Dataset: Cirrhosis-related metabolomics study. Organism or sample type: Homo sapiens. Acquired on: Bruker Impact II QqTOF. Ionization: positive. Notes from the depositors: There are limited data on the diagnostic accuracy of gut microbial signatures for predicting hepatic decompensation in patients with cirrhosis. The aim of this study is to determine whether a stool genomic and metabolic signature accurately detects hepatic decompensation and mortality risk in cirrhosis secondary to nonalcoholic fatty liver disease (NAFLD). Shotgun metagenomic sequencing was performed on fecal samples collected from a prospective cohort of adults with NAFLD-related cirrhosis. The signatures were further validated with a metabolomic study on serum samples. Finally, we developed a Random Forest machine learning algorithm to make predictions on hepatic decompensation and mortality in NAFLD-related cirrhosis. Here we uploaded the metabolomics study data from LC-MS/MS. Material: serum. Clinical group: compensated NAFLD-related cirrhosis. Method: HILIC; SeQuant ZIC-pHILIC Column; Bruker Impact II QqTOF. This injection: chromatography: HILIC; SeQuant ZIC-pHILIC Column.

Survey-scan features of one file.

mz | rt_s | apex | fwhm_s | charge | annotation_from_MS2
828.579 | 117 | 8.0e3 | 18 | 2 |
894.629 | 117 | 7.7e3 | 24 | 1 |
338.343 | 117 | 6.7e3 | 24 | - |
791.557 | 117 | 6.2e3 | 24 | 2 |
464.334 | 117 | 6.2e3 | 15 | - |
908.641 | 117 | 5.5e3 | 24 | - |
864.616 | 117 | 5.3e3 | 12 | - |
813.570 | 117 | 4.5e3 | 27 | 2 |
982.688 | 117 | 4.3e3 | 18 | - |
857.597 | 117 | 4.3e3 | 18 | 2 |
725.514 | 117 | 4.1e3 | 15 | - |
630.450 | 117 | 3.9e3 | 12 | - |
732.514 | 117 | 3.1e3 | 15 | - |
754.527 | 117 | 2.8e3 | 47 | - |
922.658 | 117 | 2.8e3 | 12 | - |
632.446 | 120 | 2.0e4 | 21 | 2 |
734.514 | 120 | 2.0e4 | 21 | 2 |
741.517 | 120 | 1.7e4 | 18 | 2 |
559.394 | 120 | 1.6e4 | 18 | 2 |
763.533 | 120 | 1.5e4 | 21 | 2 |
654.458 | 120 | 1.5e4 | 15 | 2 |
770.539 | 120 | 1.4e4 | 18 | 2 |
792.554 | 120 | 1.4e4 | 24 | 2 |
727.507 | 120 | 1.3e4 | 21 | 2 |
530.374 | 120 | 1.3e4 | 18 | 2 |
756.525 | 120 | 1.3e4 | 18 | 2 |
806.566 | 120 | 1.2e4 | 24 | 2 |
537.382 | 120 | 1.2e4 | 21 | 2 |
625.439 | 120 | 1.2e4 | 21 | 2 |
785.546 | 120 | 1.2e4 | 21 | 2 |
683.979 | 120 | 1.1e4 | 18 | - |
821.571 | 120 | 1.0e4 | 21 | 2 |
596.416 | 120 | 1.0e4 | 24 | 1 |
814.565 | 120 | 9.6e3 | 21 | 2 |
508.360 | 120 | 8.8e3 | 21 | 2 |
486.350 | 120 | 8.3e3 | 21 | 2 |
880.612 | 120 | 8.2e3 | 27 | 1 |
581.910 | 120 | 7.2e3 | 21 | 2 |
603.925 | 120 | 7.1e3 | 21 | - |
684.472 | 120 | 7.1e3 | 18 | 1 |
837.080 | 120 | 6.8e3 | 18 | - |
852.588 | 120 | 6.8e3 | 24 | 1 |
843.586 | 120 | 6.3e3 | 21 | 2 |
858.593 | 120 | 6.0e3 | 15 | 2 |
924.641 | 120 | 6.0e3 | 21 | 1 |
835.585 | 120 | 5.8e3 | 24 | 2 |
552.888 | 120 | 5.7e3 | 18 | - |
879.613 | 120 | 5.6e3 | 18 | - |
872.607 | 120 | 5.5e3 | 15 | 2 |
938.657 | 120 | 5.4e3 | 30 | - |
663.467 | 120 | 4.9e3 | 21 | - |
442.323 | 120 | 4.6e3 | 15 | - |
597.753 | 120 | 3.8e3 | 18 | 3 |
895.121 | 120 | 3.8e3 | 12 | 2 |
968.669 | 120 | 3.8e3 | 24 | - |
901.626 | 120 | 3.8e3 | 15 | - |
521.420 | 120 | 3.4e3 | 39 | - |
809.564 | 120 | 3.4e3 | 33 | - |
587.749 | 120 | 3.3e3 | 18 | 3 |
608.426 | 120 | 3.0e3 | 18 | - |
842.593 | 120 | 3.0e3 | 12 | - |
604.425 | 123 | 1.4e4 | 24 | 1 |
560.397 | 123 | 1.4e4 | 21 | 1 | C26H58NO11+
706.493 | 123 | 1.4e4 | 21 | 1 |
750.520 | 123 | 1.1e4 | 21 | 1 |
472.343 | 123 | 8.4e3 | 18 | - |
501.352 | 123 | 8.0e3 | 24 | 2 |
794.547 | 123 | 7.9e3 | 24 | 1 |
295.227 | 123 | 7.7e3 | 15 | - |
865.599 | 123 | 7.0e3 | 18 | 2 |
479.339 | 123 | 6.3e3 | 27 | 2 |
428.319 | 123 | 5.7e3 | 12 | - |
277.217 | 123 | 5.5e3 | 18 | - |
611.422 | 123 | 5.3e3 | 21 | 2 |
457.326 | 123 | 5.0e3 | 27 | - |
612.429 | 123 | 4.9e3 | 21 | 3 |
669.966 | 123 | 4.9e3 | 21 | 2 |
619.442 | 123 | 4.4e3 | 15 | - |
896.613 | 123 | 4.3e3 | 21 | - |
523.868 | 123 | 4.2e3 | 21 | 2 |
384.297 | 123 | 4.1e3 | 12 | - |
567.894 | 123 | 4.1e3 | 12 | 2 |
640.946 | 123 | 3.8e3 | 15 | 2 |
575.412 | 123 | 3.8e3 | 15 | - |
435.312 | 123 | 3.8e3 | 21 | - |
662.956 | 123 | 3.7e3 | 15 | - |
902.625 | 123 | 3.6e3 | 15 | - |
916.632 | 123 | 3.5e3 | 12 | - |
954.655 | 123 | 3.5e3 | 21 | - |
923.640 | 123 | 3.5e3 | 21 | - |
563.730 | 123 | 3.4e3 | 15 | - |
881.105 | 123 | 3.3e3 | 12 | 2 |
578.405 | 123 | 3.3e3 | 24 | 3 |
589.909 | 123 | 3.3e3 | 18 | - |
583.077 | 123 | 3.2e3 | 21 | - |
736.006 | 123 | 3.2e3 | 15 | - |
953.663 | 123 | 3.1e3 | 15 | - |
910.124 | 123 | 3.1e3 | 12 | 2 |
655.796 | 123 | 3.1e3 | 18 | - |
621.772 | 123 | 3.1e3 | 12 | 3 |
